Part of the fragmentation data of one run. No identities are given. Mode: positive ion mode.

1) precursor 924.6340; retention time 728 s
MAIN PEAKS: m/z 309.275 / 922.006 / 923.013
OTHER PEAKS: m/z 189.072 / 207.135 / 217.098 / 217.120 / 303.025 / 337.101 / 356.077 / 365.135 / 371.100 / 386.262 / 447.116 / 513.398 / 514.396 / 557.427 / 889.680 / 921.674 / 921.750 / 922.158 / 922.657

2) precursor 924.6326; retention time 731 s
MAIN PEAKS: m/z 922.005
OTHER PEAKS: m/z 169.118 / 177.161 / 216.919 / 226.949 / 309.274 / 310.282 / 311.278 / 417.761 / 431.084 / 493.470 / 513.397 / 514.398 / 574.428 / 609.420 / 921.660 / 922.154 / 922.300 / 922.677 / 922.749 / 923.014 / 924.638

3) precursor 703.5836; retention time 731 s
MAIN PEAKS: m/z 365.133
OTHER PEAKS: m/z 135.107 / 175.142 / 207.141 / 226.951 / 265.246 / 283.256 / 300.884 / 309.275 / 310.278 / 361.229 / 366.138 / 393.294 / 419.249 / 420.258 / 574.520 / 615.509 / 632.472 / 633.487 / 700.552 / 701.496 / 701.555

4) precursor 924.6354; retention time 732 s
MAIN PEAKS: m/z 922.010
OTHER PEAKS: m/z 190.129 / 227.018 / 273.695 / 309.229 / 309.278 / 310.284 / 365.131 / 371.091 / 373.091 / 428.317 / 513.388 / 591.400 / 645.460 / 757.423 / 920.739 / 921.658 / 922.161 / 922.676 / 922.772 / 923.010 / 924.633

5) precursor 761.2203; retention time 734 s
MAIN PEAKS: m/z 115.072 / 117.086 / 157.119 / 175.130 / 184.069 / 233.174 / 234.175 / 273.185 / 389.250 / 409.262 / 445.230 / 447.289 / 505.341 / 563.377 / 621.415 / 679.462 / 759.588
OTHER PEAKS: m/z 99.074 / 331.245 / 467.307 / 496.328 / 564.381

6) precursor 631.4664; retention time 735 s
MAIN PEAKS: m/z 233.073 / 283.261 / 349.211 / 631.459
OTHER PEAKS: m/z 149.107 / 195.123 / 205.882 / 226.948 / 234.077 / 245.131 / 266.279 / 284.259 / 285.263 / 301.006 / 307.234 / 327.232 / 345.234 / 350.218 / 548.504 / 586.562 / 629.465 / 629.510

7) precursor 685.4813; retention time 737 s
MAIN PEAKS: m/z 115.072 / 117.087 / 157.118 / 175.130 / 186.119 / 233.172 / 244.159 / 291.214 / 313.195 / 337.105 / 389.249 / 409.264 / 409.766 / 438.784 / 447.289 / 448.294 / 496.328 / 505.335 / 563.376 / 621.418 / 679.457 / 680.468

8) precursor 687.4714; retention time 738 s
MAIN PEAKS: m/z 117.086 / 175.128 / 186.119 / 215.138 / 233.172 / 244.167 / 273.178 / 283.260 / 291.213 / 389.254 / 409.265 / 447.295 / 467.808 / 496.827 / 505.345 / 563.368 / 621.419 / 679.461 / 680.470 / 687.470
OTHER PEAKS: m/z 438.286 / 438.789

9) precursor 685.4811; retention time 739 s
MAIN PEAKS: m/z 115.073 / 117.088 / 133.081 / 137.102 / 157.120 / 175.131 / 186.121 / 233.171 / 273.179 / 302.202 / 331.211 / 389.248 / 409.766 / 438.284 / 447.291 / 487.325 / 503.314 / 505.332 / 506.340 / 563.375 / 621.419 / 679.462

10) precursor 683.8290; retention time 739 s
MAIN PEAKS: m/z 117.086 / 157.118 / 175.129 / 186.122 / 233.172 / 291.215 / 337.104 / 338.107 / 365.133 / 366.136 / 367.139 / 389.251 / 447.292 / 505.332 / 621.417 / 679.462
OTHER PEAKS: m/z 115.071 / 339.114 / 409.269 / 467.307 / 468.304 / 563.382

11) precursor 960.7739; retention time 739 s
MAIN PEAKS: m/z 309.275 / 310.278 / 960.779
OTHER PEAKS: m/z 199.141 / 226.944 / 267.251 / 323.194 / 324.289 / 337.105 / 337.301 / 338.310 / 365.131 / 617.492 / 644.559 / 645.450 / 823.604 / 880.102 / 895.472 / 957.618 / 957.666 / 957.771 / 958.320

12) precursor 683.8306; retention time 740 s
MAIN PEAKS: m/z 99.076 / 117.087 / 175.128 / 233.171 / 291.214 / 337.103 / 338.105 / 365.132 / 366.139 / 389.248 / 447.293 / 505.337 / 563.367 / 621.416 / 679.460
OTHER PEAKS: m/z 115.073 / 157.118 / 273.186 / 409.268 / 438.284 / 467.302 / 680.458

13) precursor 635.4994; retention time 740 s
MAIN PEAKS: m/z 283.266 / 635.507
OTHER PEAKS: m/z 85.062 / 97.072 / 135.111 / 139.111 / 181.949 / 184.891 / 254.041 / 257.013 / 264.260 / 270.230 / 284.269 / 311.287 / 321.171 / 325.197 / 349.203 / 354.243 / 361.243 / 365.128 / 563.390 / 569.444

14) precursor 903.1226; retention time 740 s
MAIN PEAKS: m/z 226.947 / 309.278 / 310.280 / 337.099 / 365.135 / 513.391 / 514.393 / 557.415 / 558.426 / 587.494 / 589.511 / 899.638 / 899.695 / 900.146 / 900.654 / 903.125
OTHER PEAKS: m/z 293.143 / 338.105 / 353.305 / 362.928 / 366.140 / 901.157

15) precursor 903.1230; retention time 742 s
MAIN PEAKS: m/z 226.950 / 309.275 / 310.283 / 337.098 / 365.131 / 513.395 / 587.502 / 899.650 / 900.143 / 900.641 / 901.136 / 903.133
OTHER PEAKS: m/z 188.108 / 249.112 / 250.117 / 265.173 / 408.275 / 557.421 / 558.417 / 588.502 / 589.524 / 899.977

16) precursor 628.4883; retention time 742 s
MAIN PEAKS: m/z 283.260 / 327.223 / 349.211 / 560.500 / 561.497
OTHER PEAKS: m/z 86.091 / 95.080 / 150.975 / 157.094 / 161.129 / 167.101 / 217.117 / 219.173 / 223.197 / 301.176 / 309.286 / 319.221 / 325.195 / 328.232 / 345.290 / 474.311 / 625.511

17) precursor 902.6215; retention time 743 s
MAIN PEAKS: m/z 309.278 / 337.102 / 365.135 / 587.498 / 899.649 / 900.147 / 900.649 / 902.627
OTHER PEAKS: m/z 149.093 / 226.945 / 293.141 / 310.280 / 335.293 / 338.100 / 362.920 / 513.397 / 514.401 / 557.416 / 558.429 / 589.516 / 590.525 / 900.708

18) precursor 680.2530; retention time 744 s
MAIN PEAKS: m/z 337.102 / 365.134 / 366.137
OTHER PEAKS: m/z 117.086 / 157.125 / 175.129 / 233.170 / 243.097 / 291.216 / 331.205 / 338.106 / 339.109 / 367.137 / 389.252 / 425.311 / 447.292 / 505.330 / 563.377 / 621.415

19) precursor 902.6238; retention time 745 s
MAIN PEAKS: m/z 226.952 / 309.276 / 337.102 / 365.137 / 513.389 / 557.416 / 587.497 / 899.640 / 900.149 / 900.640 / 902.619
OTHER PEAKS: m/z 95.080 / 173.113 / 293.141 / 310.284 / 317.960 / 338.103 / 362.927 / 558.418 / 588.505 / 899.742 / 900.733

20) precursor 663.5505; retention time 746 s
MAIN PEAKS: m/z 663.549
OTHER PEAKS: m/z 117.087 / 119.080 / 226.945 / 229.200 / 230.940 / 309.277 / 325.192 / 329.201 / 337.103 / 338.108 / 349.215 / 351.127 / 351.232 / 365.132 / 365.311 / 379.254 / 432.299 / 525.265 / 593.434 / 660.558 / 661.525

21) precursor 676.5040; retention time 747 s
MAIN PEAKS: m/z 337.103 / 365.134
OTHER PEAKS: m/z 117.089 / 175.133 / 226.949 / 233.177 / 338.104 / 365.236 / 366.136 / 389.245 / 447.288 / 505.338 / 563.374 / 606.521 / 673.535 / 674.557

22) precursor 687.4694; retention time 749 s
MAIN PEAKS: m/z 233.170 / 380.742 / 389.248 / 438.287 / 447.294 / 496.321 / 505.334 / 563.375 / 621.414 / 679.458 / 680.472 / 685.432 / 687.466
OTHER PEAKS: m/z 117.086 / 186.120 / 244.162 / 247.828 / 390.255 / 409.264 / 409.768 / 438.789 / 467.308

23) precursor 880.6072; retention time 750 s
MAIN PEAKS: m/z 309.276 / 310.278 / 513.389 / 558.426 / 877.638 / 877.727 / 878.132 / 878.636
OTHER PEAKS: m/z 133.086 / 217.101 / 226.945 / 243.135 / 250.108 / 279.121 / 293.134 / 311.283 / 386.764 / 514.392 / 515.420 / 557.423 / 689.494 / 878.724

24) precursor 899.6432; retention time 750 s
MAIN PEAKS: m/z 309.274 / 513.391 / 587.504 / 899.645
OTHER PEAKS: m/z 108.078 / 117.088 / 175.130 / 226.951 / 310.285 / 337.106 / 338.103 / 362.287 / 397.243 / 485.845 / 514.393 / 558.424 / 588.512 / 589.503 / 896.659 / 897.624 / 897.699 / 897.785

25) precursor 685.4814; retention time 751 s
MAIN PEAKS: m/z 117.087 / 157.117 / 175.130 / 186.121 / 215.143 / 233.173 / 244.165 / 291.213 / 313.195 / 380.747 / 389.249 / 409.267 / 438.282 / 438.788 / 447.291 / 448.290 / 505.327 / 563.376 / 621.418 / 622.416 / 679.458 / 680.456

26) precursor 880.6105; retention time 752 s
MAIN PEAKS: m/z 309.278 / 513.391 / 557.421 / 878.130 / 880.610
OTHER PEAKS: m/z 133.084 / 158.959 / 226.948 / 249.109 / 293.131 / 309.315 / 310.278 / 311.274 / 320.229 / 430.910 / 514.404 / 525.854 / 551.910 / 737.500 / 877.569 / 877.636 / 878.631

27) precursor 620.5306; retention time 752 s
MAIN PEAKS: m/z 618.551 / 620.529
OTHER PEAKS: m/z 125.126 / 127.072 / 158.963 / 209.112 / 236.253 / 247.240 / 264.266 / 281.007 / 308.150 / 311.287 / 334.274 / 335.270 / 365.132 / 495.318 / 519.300 / 583.401 / 616.944 / 617.543 / 617.607 / 618.633

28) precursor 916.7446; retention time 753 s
MAIN PEAKS: m/z 309.278
OTHER PEAKS: m/z 89.056 / 115.060 / 163.138 / 186.124 / 226.947 / 228.196 / 291.213 / 303.155 / 310.244 / 310.278 / 311.283 / 414.976 / 531.865 / 641.943 / 780.555 / 828.713 / 856.612 / 861.946 / 913.640 / 913.691 / 916.740

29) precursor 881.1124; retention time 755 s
MAIN PEAKS: m/z 217.100 / 293.136 / 309.275 / 513.392 / 557.415 / 877.646 / 878.138 / 881.115
OTHER PEAKS: m/z 175.112 / 226.949 / 279.131 / 295.685 / 310.283 / 342.242 / 351.234 / 428.312 / 505.404 / 514.400 / 558.426 / 646.483 / 878.649 / 879.135

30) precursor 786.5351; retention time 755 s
MAIN PEAKS: m/z 124.083 / 184.073
OTHER PEAKS: m/z 95.080 / 123.088 / 158.960 / 186.084 / 339.294 / 380.234 / 407.362 / 411.396 / 437.810 / 445.230 / 446.233 / 447.290 / 457.351 / 488.262 / 737.501 / 783.537 / 783.645 / 783.872 / 784.196 / 784.607

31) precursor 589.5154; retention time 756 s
MAIN PEAKS: m/z 283.260 / 587.506 / 589.516
OTHER PEAKS: m/z 111.108 / 121.095 / 151.096 / 158.968 / 163.145 / 195.172 / 247.241 / 263.239 / 264.191 / 284.264 / 285.267 / 288.011 / 294.894 / 311.298 / 333.282 / 337.103 / 365.128 / 445.225 / 586.521

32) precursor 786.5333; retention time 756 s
MAIN PEAKS: m/z 124.082 / 445.230
OTHER PEAKS: m/z 107.091 / 123.089 / 125.080 / 127.117 / 184.072 / 206.891 / 287.257 / 323.209 / 446.239 / 472.348 / 612.921 / 622.433 / 781.325 / 782.863 / 783.531 / 783.605 / 783.872 / 784.212 / 784.560 / 784.641

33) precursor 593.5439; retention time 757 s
MAIN PEAKS: m/z 95.079 / 111.112 / 121.096 / 135.113 / 247.238 / 265.252 / 285.268 / 312.297 / 590.512
OTHER PEAKS: m/z 83.086 / 93.068 / 97.060 / 97.096 / 123.110 / 140.144 / 153.124 / 196.171 / 248.230 / 281.130 / 311.235 / 453.267 / 591.543

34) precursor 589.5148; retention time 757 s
MAIN PEAKS: m/z 283.260 / 587.496 / 589.514
OTHER PEAKS: m/z 111.060 / 111.115 / 139.108 / 148.001 / 149.136 / 151.092 / 233.027 / 246.151 / 251.129 / 255.242 / 284.262 / 306.242 / 333.280 / 334.280 / 337.097 / 342.215 / 384.363 / 418.971 / 586.519

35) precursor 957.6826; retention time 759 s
MAIN PEAKS: m/z 365.134
OTHER PEAKS: m/z 109.098 / 133.079 / 189.126 / 215.815 / 226.951 / 242.941 / 274.219 / 337.107 / 352.311 / 362.928 / 365.180 / 366.132 / 367.135 / 513.406 / 531.276 / 555.431 / 561.433 / 615.525 / 616.535 / 643.557 / 954.799

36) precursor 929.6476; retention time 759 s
MAIN PEAKS: m/z 337.103 / 615.531
OTHER PEAKS: m/z 99.111 / 186.121 / 226.947 / 266.222 / 267.158 / 311.293 / 338.108 / 365.135 / 366.138 / 587.498 / 589.505 / 591.538 / 615.433 / 616.537 / 617.553 / 806.556 / 926.715 / 927.085 / 927.678 / 927.732

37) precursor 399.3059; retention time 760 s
MAIN PEAKS: m/z 399.305
OTHER PEAKS: m/z 101.047 / 194.068 / 203.176 / 227.157 / 262.112 / 319.117 / 379.303 / 397.301

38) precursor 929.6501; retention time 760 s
MAIN PEAKS: m/z 337.102 / 365.131 / 615.532 / 616.531
OTHER PEAKS: m/z 217.120 / 226.953 / 313.307 / 333.276 / 338.103 / 354.207 / 366.139 / 420.879 / 461.076 / 498.279 / 587.501 / 588.511 / 617.546 / 618.546 / 925.683 / 926.663 / 926.735 / 929.650

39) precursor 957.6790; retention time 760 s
MAIN PEAKS: m/z 226.950 / 365.134 / 615.527
OTHER PEAKS: m/z 181.093 / 309.276 / 337.105 / 366.042 / 366.138 / 367.135 / 367.777 / 376.206 / 483.352 / 496.811 / 526.353 / 558.419 / 613.509 / 616.530 / 617.544 / 618.549 / 643.568 / 688.850 / 955.764

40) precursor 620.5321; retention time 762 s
MAIN PEAKS: m/z 617.538 / 618.550 / 620.533
OTHER PEAKS: m/z 93.063 / 197.075 / 236.239 / 264.260 / 265.251 / 277.147 / 282.167 / 282.284 / 305.207 / 311.240 / 325.200 / 333.274 / 337.214 / 380.747 / 447.284 / 555.416 / 556.427 / 616.536 / 617.449

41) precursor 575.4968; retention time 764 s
MAIN PEAKS: m/z 261.109 / 337.102 / 365.131 / 575.493
OTHER PEAKS: m/z 143.078 / 262.107 / 265.138 / 323.932 / 338.109 / 366.144 / 411.251 / 457.422 / 557.427

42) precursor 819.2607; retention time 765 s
MAIN PEAKS: m/z 226.949
OTHER PEAKS: m/z 87.056 / 157.118 / 158.960 / 175.130 / 233.170 / 337.910 / 363.921 / 395.372 / 467.316 / 476.837 / 496.329 / 505.331 / 525.871 / 563.368 / 563.396 / 563.895 / 615.549 / 638.964 / 655.601 / 795.531 / 817.668

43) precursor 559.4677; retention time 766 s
MAIN PEAKS: m/z 559.466
OTHER PEAKS: m/z 86.100 / 175.010 / 215.120 / 226.951 / 247.233 / 284.811 / 300.196 / 305.243 / 308.726 / 323.242 / 327.224 / 328.225 / 339.320 / 444.034

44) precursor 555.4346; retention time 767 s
MAIN PEAKS: m/z 237.218 / 273.178 / 327.223
OTHER PEAKS: m/z 79.051 / 83.080 / 111.114 / 121.097 / 135.111 / 137.135 / 158.945 / 163.146 / 165.126 / 167.140 / 238.223 / 247.238 / 255.229 / 265.252 / 266.255 / 274.177 / 299.297 / 328.228 / 552.629

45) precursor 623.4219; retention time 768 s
MAIN PEAKS: m/z 273.173 / 327.225 / 555.437 / 620.529
OTHER PEAKS: m/z 163.145 / 197.076 / 247.240 / 262.238 / 266.292 / 274.174 / 282.276 / 284.297 / 299.188 / 301.214 / 311.191 / 516.849 / 556.435 / 557.432 / 557.458 / 621.444 / 621.495 / 621.537

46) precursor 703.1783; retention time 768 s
MAIN PEAKS: m/z 365.133
OTHER PEAKS: m/z 115.069 / 117.087 / 157.121 / 175.131 / 176.130 / 233.171 / 244.166 / 309.219 / 389.258 / 407.245 / 447.293 / 505.330 / 533.453 / 553.355 / 556.458 / 563.378 / 581.443 / 621.420 / 677.450 / 680.472 / 701.552

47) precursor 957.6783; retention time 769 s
MAIN PEAKS: m/z 365.135
OTHER PEAKS: m/z 366.136 / 367.140 / 615.456 / 615.532 / 616.532 / 617.538 / 955.739

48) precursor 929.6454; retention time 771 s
MAIN PEAKS: m/z 337.102 / 365.134 / 615.532
OTHER PEAKS: m/z 191.097 / 333.286 / 338.106 / 339.108 / 340.077 / 366.141 / 589.516 / 590.507 / 615.408 / 616.534 / 617.539 / 618.540 / 928.091 / 928.134

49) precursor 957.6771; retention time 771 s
MAIN PEAKS: m/z 365.133 / 615.529
OTHER PEAKS: m/z 226.949 / 366.137 / 367.135 / 368.131 / 445.228 / 616.535 / 617.542 / 955.723

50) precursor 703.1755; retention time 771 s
MAIN PEAKS: m/z 117.086 / 233.172 / 365.134
OTHER PEAKS: m/z 115.071 / 157.119 / 175.133 / 215.140 / 331.228 / 380.245 / 407.299 / 438.286 / 439.291 / 447.283 / 448.294 / 467.310 / 496.325 / 505.325 / 556.447 / 561.347 / 563.374 / 621.420 / 679.456

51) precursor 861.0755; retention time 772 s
MAIN PEAKS: m/z 309.276 / 858.094 / 858.593 / 859.098 / 861.074
OTHER PEAKS: m/z 81.074 / 175.128 / 216.153 / 233.170 / 286.184 / 364.754 / 367.291 / 437.239 / 447.305 / 493.862 / 513.390 / 529.830 / 556.442 / 557.372 / 557.439 / 679.482 / 857.687

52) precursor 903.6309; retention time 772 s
MAIN PEAKS: m/z 337.100 / 365.136 / 589.517
OTHER PEAKS: m/z 85.062 / 234.146 / 275.182 / 298.172 / 309.271 / 311.204 / 311.279 / 336.977 / 338.107 / 366.128 / 367.154 / 590.514 / 591.519 / 671.955 / 899.597 / 899.672 / 899.713 / 899.976 / 901.698

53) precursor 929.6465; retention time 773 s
MAIN PEAKS: m/z 337.102 / 365.133 / 615.530
OTHER PEAKS: m/z 195.092 / 204.142 / 226.948 / 283.262 / 309.277 / 338.105 / 339.111 / 343.148 / 366.140 / 589.521 / 590.512 / 616.536 / 617.539 / 618.543 / 691.080 / 786.038 / 847.564 / 925.706 / 926.605

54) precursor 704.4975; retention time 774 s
MAIN PEAKS: m/z 365.134
OTHER PEAKS: m/z 175.129 / 176.139 / 197.112 / 233.170 / 291.210 / 305.868 / 331.221 / 366.128 / 389.253 / 409.266 / 447.298 / 467.307 / 496.333 / 503.320 / 505.335 / 525.354 / 563.368 / 619.406 / 621.414 / 679.465 / 702.546

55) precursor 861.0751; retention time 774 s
MAIN PEAKS: m/z 309.277 / 858.086 / 858.598 / 859.089 / 861.070
OTHER PEAKS: m/z 175.162 / 191.180 / 226.949 / 249.109 / 252.197 / 302.311 / 303.219 / 310.285 / 325.219 / 349.180 / 513.380 / 514.384 / 557.422 / 857.675 / 858.911 / 859.286 / 859.405

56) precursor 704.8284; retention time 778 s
MAIN PEAKS: m/z 365.133
OTHER PEAKS: m/z 115.070 / 117.086 / 175.127 / 186.119 / 215.159 / 233.172 / 244.162 / 273.189 / 291.212 / 311.291 / 314.198 / 360.247 / 366.138 / 389.246 / 409.266 / 447.287 / 505.332 / 563.374 / 621.419 / 622.422 / 679.461

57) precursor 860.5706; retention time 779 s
MAIN PEAKS: m/z 309.277 / 858.094 / 858.594 / 860.569
OTHER PEAKS: m/z 117.085 / 143.102 / 226.958 / 267.154 / 293.137 / 299.202 / 310.278 / 386.267 / 393.211 / 425.366 / 513.388 / 514.389 / 557.411 / 621.435 / 657.697 / 691.504 / 848.616 / 857.648

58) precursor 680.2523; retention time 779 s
MAIN PEAKS: m/z 337.103 / 365.133 / 366.136
OTHER PEAKS: m/z 151.094 / 165.157 / 166.118 / 233.176 / 243.094 / 326.215 / 333.278 / 337.415 / 338.104 / 366.206 / 367.131 / 368.245 / 427.274 / 495.248 / 609.707 / 615.533 / 616.541 / 677.570 / 678.581

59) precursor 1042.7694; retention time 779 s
MAIN PEAKS: m/z 115.071 / 117.084 / 157.117 / 159.135 / 175.130 / 233.169 / 270.709 / 273.198 / 290.718 / 329.250 / 407.301 / 435.824 / 465.337 / 1042.764
OTHER PEAKS: m/z 101.094 / 195.143 / 215.144 / 302.202 / 331.230 / 387.301 / 561.366 / 848.614

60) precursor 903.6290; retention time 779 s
MAIN PEAKS: m/z 337.102 / 589.515
OTHER PEAKS: m/z 115.070 / 149.093 / 179.139 / 245.010 / 267.266 / 283.257 / 309.280 / 338.108 / 393.222 / 558.433 / 586.486 / 590.521 / 610.414 / 615.539 / 706.486 / 880.269 / 899.958 / 900.591 / 900.662 / 901.702

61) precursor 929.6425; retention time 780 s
MAIN PEAKS: m/z 337.102 / 365.133 / 615.528 / 616.532
OTHER PEAKS: m/z 152.956 / 163.071 / 311.305 / 312.302 / 335.174 / 337.039 / 338.105 / 339.112 / 366.135 / 367.137 / 586.492 / 589.509 / 590.508 / 616.623 / 617.542 / 925.692 / 926.606 / 927.725

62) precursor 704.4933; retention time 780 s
MAIN PEAKS: m/z 233.172 / 365.132
OTHER PEAKS: m/z 117.088 / 175.130 / 215.141 / 251.182 / 273.181 / 291.212 / 313.197 / 331.204 / 389.248 / 390.248 / 409.262 / 438.280 / 447.291 / 448.288 / 505.332 / 525.354 / 563.372 / 621.414 / 679.457 / 680.453

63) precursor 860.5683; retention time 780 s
MAIN PEAKS: m/z 309.272 / 856.627 / 857.664 / 858.090 / 858.589 / 860.562
OTHER PEAKS: m/z 233.173 / 267.153 / 284.197 / 293.133 / 294.942 / 310.277 / 324.237 / 425.367 / 439.286 / 447.285 / 513.393 / 514.384 / 515.413 / 557.410 / 559.435 / 563.367

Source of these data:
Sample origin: Homo sapiens
MS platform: maXis
Study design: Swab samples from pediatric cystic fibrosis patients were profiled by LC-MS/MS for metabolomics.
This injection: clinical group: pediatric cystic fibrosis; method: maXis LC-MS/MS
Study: Pediatric CF samples
Repository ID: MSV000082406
